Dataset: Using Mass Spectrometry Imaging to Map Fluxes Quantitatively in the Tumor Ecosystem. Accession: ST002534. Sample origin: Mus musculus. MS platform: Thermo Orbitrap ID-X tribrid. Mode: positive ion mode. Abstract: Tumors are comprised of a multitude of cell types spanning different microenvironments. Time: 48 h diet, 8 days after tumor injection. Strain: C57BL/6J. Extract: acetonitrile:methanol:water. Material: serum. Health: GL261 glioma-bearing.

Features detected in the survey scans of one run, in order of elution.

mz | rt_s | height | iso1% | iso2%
176.981 | 799 | 5.7e3 | - | -
376.893 | 802 | 6.6e4 | - | -
182.085 | 802 | 2.1e4 | - | -
574.839 | 802 | 2.0e4 | - | -
728.823 | 802 | 1.1e4 | - | -
122.099 | 802 | 1.0e4 | - | -
198.080 | 802 | 7.4e3 | - | -
170.065 | 802 | 7.0e3 | - | -
454.871 | 802 | 6.8e3 | - | -
412.864 | 802 | 6.4e3 | - | -
352.948 | 802 | 6.2e3 | - | -
179.061 | 802 | 5.6e3 | - | -
278.907 | 802 | 5.2e3 | - | -
146.983 | 802 | 5.2e3 | - | -
198.112 | 802 | 5.1e3 | - | -
184.133 | 802 | 4.7e3 | - | -
120.066 | 802 | 4.7e3 | - | -
127.075 | 802 | 4.6e3 | - | -
178.086 | 802 | 4.5e3 | - | -
246.206 | 802 | 4.4e3 | - | -
398.875 | 804 | 3.2e4 | - | -
161.050 | 804 | 1.1e4 | - | -
259.190 | 804 | 7.8e3 | - | -
209.165 | 804 | 4.9e3 | - | -
198.001 | 804 | 4.7e3 | - | -
174.077 | 804 | 4.7e3 | - | -
145.097 | 804 | 4.6e3 | - | -
147.977 | 804 | 4.4e3 | - | -
165.055 | 804 | 4.0e3 | - | -
167.118 | 804 | 3.9e3 | - | -
335.130 | 806 | 1.2e4 | - | -
116.082 | 806 | 9.2e3 | - | -
157.029 | 806 | 6.2e3 | - | -
142.123 | 806 | 4.5e3 | - | -
201.160 | 806 | 4.3e3 | - | -
149.096 | 806 | 4.2e3 | - | -
174.113 | 806 | 3.6e3 | - | -
235.966 | 808 | 9.3e4 | - | -
277.977 | 808 | 7.2e4 | - | -
69.045 | 808 | 3.5e4 | - | -
748.827 | 808 | 2.4e4 | - | -
258.920 | 808 | 2.3e4 | - | -
596.808 | 808 | 1.8e4 | - | -
236.909 | 808 | 9.9e3 | - | -
434.855 | 808 | 5.4e3 | - | -
112.039 | 808 | 5.3e3 | - | -
244.191 | 808 | 5.0e3 | - | -
87.044 | 808 | 5.0e3 | - | -
228.179 | 808 | 4.3e3 | - | -
211.169 | 808 | 3.8e3 | - | -
159.092 | 808 | 3.8e3 | - | -
155.070 | 808 | 3.7e3 | - | -
75.100 | 808 | 3.1e3 | - | -
396.899 | 811 | 1.5e5 | - | -
572.863 | 811 | 5.7e4 | - | -
438.855 | 811 | 3.0e4 | - | -
130.967 | 811 | 2.6e4 | - | -
420.857 | 811 | 2.4e4 | - | -
770.809 | 811 | 1.5e4 | - | -
280.902 | 811 | 1.2e4 | - | -
596.821 | 811 | 1.1e4 | - | -
144.979 | 811 | 1.1e4 | - | -
120.024 | 811 | 1.1e4 | - | -
794.754 | 811 | 8.2e3 | - | -
206.025 | 811 | 8.1e3 | - | -
418.869 | 811 | 6.7e3 | - | -
122.060 | 811 | 3.9e3 | - | -
388.184 | 811 | 3.9e3 | - | -
225.127 | 811 | 3.4e3 | - | -
418.881 | 813 | 1.0e5 | - | -
594.845 | 813 | 3.5e4 | - | -
616.827 | 813 | 2.8e4 | - | -
298.912 | 813 | 1.4e4 | - | -
116.082 | 813 | 1.0e4 | - | -
108.056 | 813 | 5.4e3 | - | -
131.082 | 813 | 4.5e3 | - | -
440.863 | 815 | 7.9e4 | - | -
462.845 | 815 | 7.0e4 | - | -
202.925 | 815 | 4.7e4 | - | -
484.827 | 815 | 3.4e4 | - | -
234.077 | 815 | 1.9e4 | - | -
150.077 | 815 | 5.6e3 | - | -
122.970 | 815 | 3.7e3 | - | -
96.957 | 817 | 4.4e3 | - | -
128.949 | 822 | 8.4e4 | - | -
224.906 | 822 | 1.6e4 | - | -
186.944 | 822 | 7.9e3 | - | -
348.881 | 824 | 2.2e4 | - | -
164.920 | 824 | 6.1e3 | - | -
128.951 | 826 | 1.7e5 | - | -
326.873 | 826 | 1.7e5 | - | -
392.845 | 826 | 7.8e4 | - | -
370.863 | 826 | 5.5e4 | - | -
454.846 | 826 | 4.4e4 | - | -
538.828 | 826 | 4.1e4 | - | -
128.944 | 826 | 2.8e4 | - | -
622.810 | 826 | 2.3e4 | - | -
432.864 | 826 | 1.3e4 | - | -
494.864 | 826 | 9.0e3 | - | -
768.793 | 826 | 8.7e3 | - | -
790.775 | 826 | 8.3e3 | - | -
722.803 | 826 | 6.6e3 | - | -
358.880 | 826 | 6.0e3 | - | -
526.883 | 828 | 7.3e4 | - | -
274.919 | 828 | 5.6e4 | - | -
778.830 | 828 | 5.0e4 | - | -
476.828 | 828 | 3.4e4 | - | -
684.811 | 828 | 3.2e4 | - | -
516.846 | 828 | 2.2e4 | - | -
634.820 | 828 | 2.2e4 | - | -
706.793 | 828 | 1.8e4 | - | -
173.078 | 828 | 1.7e4 | - | -
432.838 | 828 | 1.6e4 | - | -
102.974 | 828 | 1.3e4 | - | -
578.847 | 828 | 1.2e4 | - | -
226.905 | 828 | 8.8e3 | - | -
528.856 | 828 | 8.7e3 | - | -
243.920 | 828 | 7.1e3 | - | -
332.869 | 828 | 6.3e3 | - | -
590.857 | 828 | 5.8e3 | - | -
607.820 | 828 | 5.6e3 | - | -
162.951 | 828 | 4.5e3 | - | -
800.812 | 830 | 1.3e5 | 12 | 7
464.883 | 830 | 7.0e4 | - | -
274.901 | 830 | 6.6e4 | - | -
234.925 | 830 | 6.5e4 | - | -
234.911 | 830 | 6.1e4 | - | -
274.903 | 830 | 5.8e4 | - | -
694.848 | 830 | 5.5e4 | - | -
380.900 | 830 | 4.2e4 | - | -
296.918 | 830 | 4.0e4 | - | -
340.870 | 830 | 3.4e4 | - | -
612.838 | 830 | 3.2e4 | - | -
168.942 | 830 | 3.0e4 | - | -
217.105 | 830 | 3.0e4 | - | -
811.804 | 830 | 2.4e4 | - | -
539.847 | 830 | 2.3e4 | - | -
560.810 | 830 | 2.2e4 | - | -
274.896 | 830 | 2.1e4 | - | -
128.964 | 830 | 1.9e4 | - | -
234.907 | 830 | 1.9e4 | - | -
497.856 | 830 | 1.5e4 | - | -
393.298 | 830 | 1.4e4 | - | -
852.775 | 830 | 1.4e4 | - | -
380.860 | 830 | 1.3e4 | - | -
862.813 | 830 | 1.3e4 | - | -
168.952 | 830 | 1.2e4 | - | -
128.937 | 830 | 1.1e4 | - | -
364.871 | 830 | 1.1e4 | - | -
128.978 | 830 | 9.1e3 | - | -
292.876 | 830 | 9.1e3 | - | -
833.785 | 830 | 8.7e3 | - | -
666.774 | 830 | 8.4e3 | - | -
844.775 | 830 | 7.7e3 | - | -
770.314 | 830 | 7.6e3 | - | -
698.767 | 830 | 7.2e3 | - | -
302.905 | 830 | 6.2e3 | - | -
250.949 | 830 | 6.2e3 | - | -
128.924 | 830 | 5.3e3 | - | -
474.832 | 830 | 5.2e3 | - | -
128.914 | 830 | 4.9e3 | - | -
552.811 | 832 | 1.7e5 | 5 | -
614.811 | 832 | 1.6e5 | 7 | -
548.865 | 832 | 1.3e5 | 8 | -
738.812 | 832 | 1.0e5 | 12 | -
698.793 | 832 | 8.8e4 | 12 | -
314.903 | 832 | 7.4e4 | - | -
884.795 | 832 | 6.4e4 | 13 | -
822.794 | 832 | 5.9e4 | 13 | -
581.838 | 832 | 4.7e4 | - | -
252.928 | 832 | 4.7e4 | - | -
727.821 | 832 | 4.5e4 | - | -
665.821 | 832 | 4.1e4 | - | -
358.893 | 832 | 3.9e4 | - | -
168.950 | 832 | 3.8e4 | - | -
760.794 | 832 | 3.6e4 | - | -
643.839 | 832 | 3.4e4 | - | -
780.803 | 832 | 2.8e4 | - | -
610.865 | 832 | 2.7e4 | - | -
170.950 | 832 | 2.7e4 | - | -
782.776 | 832 | 2.6e4 | - | -
601.847 | 832 | 2.6e4 | - | -
561.829 | 832 | 2.0e4 | - | -
173.408 | 832 | 2.0e4 | - | -
718.803 | 832 | 2.0e4 | - | -
658.775 | 832 | 1.9e4 | - | -
68.727 | 832 | 1.8e4 | - | -
853.795 | 832 | 1.7e4 | - | -
644.792 | 832 | 1.6e4 | - | -
68.728 | 832 | 1.6e4 | - | -
466.842 | 832 | 1.6e4 | - | -
559.856 | 832 | 1.5e4 | - | -
393.864 | 832 | 1.5e4 | - | -
261.131 | 832 | 1.4e4 | - | -
895.786 | 832 | 1.3e4 | - | -
541.820 | 832 | 1.1e4 | - | -
215.125 | 832 | 1.1e4 | - | -
316.921 | 832 | 1.1e4 | - | -
864.786 | 832 | 1.1e4 | - | -
85.220 | 832 | 1.1e4 | - | -
